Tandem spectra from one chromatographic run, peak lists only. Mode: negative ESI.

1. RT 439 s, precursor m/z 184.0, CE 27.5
{56.9, 7}, {68.9, 24}, {89.0, 55}, {94.9, 4}, {101.1, 6}, {108.8, 3}, {111.0, 8}, {112.0, 3}, {132.9, 3}, {137.1, 2}, {139.0, 100}, {139.8, 12}, {141.1, 25}, {147.2, 5}, {150.8, 3}, {152.0, 3}, {153.0, 3}, {154.7, 3}, {156.5, 3}, {164.9, 75}, {165.9, 20}, {166.9, 15}

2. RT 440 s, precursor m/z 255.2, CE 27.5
{155.5, 3}, {167.0, 9}, {193.1, 3}, {210.9, 15}, {235.9, 11}, {236.9, 100}, {239.4, 7}, {244.9, 4}, {245.7, 5}, {246.8, 11}, {255.1, 29}

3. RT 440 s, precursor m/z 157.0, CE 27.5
{101.1, 2}, {109.0, 1}, {111.2, 3}, {112.0, 2}, {112.9, 10}, {115.0, 1}, {127.0, 1}, {128.0, 1}, {129.0, 3}, {138.2, 3}, {139.1, 2}, {157.0, 100}

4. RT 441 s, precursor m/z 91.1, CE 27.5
{58.9, 6}, {71.0, 7}, {88.9, 2}, {91.0, 100}

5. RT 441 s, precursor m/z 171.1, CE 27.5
{86.1, 1}, {95.1, 1}, {96.7, 3}, {99.0, 3}, {108.9, 3}, {111.1, 2}, {112.9, 1}, {125.1, 12}, {127.1, 39}, {128.8, 5}, {139.2, 1}, {143.1, 2}, {151.9, 9}, {153.1, 24}, {154.0, 2}, {171.1, 100}

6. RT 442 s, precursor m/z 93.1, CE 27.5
{74.1, 1}, {92.9, 100}

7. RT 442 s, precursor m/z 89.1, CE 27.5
{71.1, 1}, {89.0, 100}

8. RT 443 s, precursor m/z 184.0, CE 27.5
{68.9, 13}, {85.0, 4}, {88.9, 61}, {91.9, 14}, {100.7, 16}, {109.0, 8}, {123.2, 4}, {123.9, 12}, {125.1, 5}, {132.2, 4}, {138.0, 6}, {139.0, 100}, {140.1, 19}, {141.0, 31}, {152.9, 12}, {154.0, 5}, {155.2, 3}, {165.1, 87}, {166.0, 17}, {166.6, 4}, {169.5, 7}, {174.4, 15}

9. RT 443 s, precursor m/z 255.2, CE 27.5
{136.7, 3}, {147.1, 2}, {155.0, 3}, {179.0, 3}, {182.8, 2}, {192.2, 7}, {193.2, 5}, {198.1, 3}, {199.1, 3}, {211.0, 16}, {234.0, 3}, {235.8, 13}, {236.8, 100}, {238.0, 5}, {245.4, 4}, {246.0, 8}, {247.3, 9}, {255.2, 14}

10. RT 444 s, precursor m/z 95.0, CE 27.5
{93.9, 7}, {94.9, 100}

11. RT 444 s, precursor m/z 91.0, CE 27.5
{58.9, 5}, {71.0, 7}, {88.9, 3}, {91.0, 100}

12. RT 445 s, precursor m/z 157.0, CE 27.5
{85.0, 3}, {94.0, 1}, {101.0, 1}, {111.7, 2}, {112.9, 8}, {127.1, 1}, {129.1, 2}, {138.9, 8}, {139.9, 1}, {157.1, 100}

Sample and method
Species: Rattus norvegicus
Mass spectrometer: Thermo Q Exactive Orbitrap
Material: brain tissue
Method: negative mode, reversed phase C18-PFP
Run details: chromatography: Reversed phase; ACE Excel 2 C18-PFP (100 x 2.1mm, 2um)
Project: Cocaine administration and withdrawal
Repository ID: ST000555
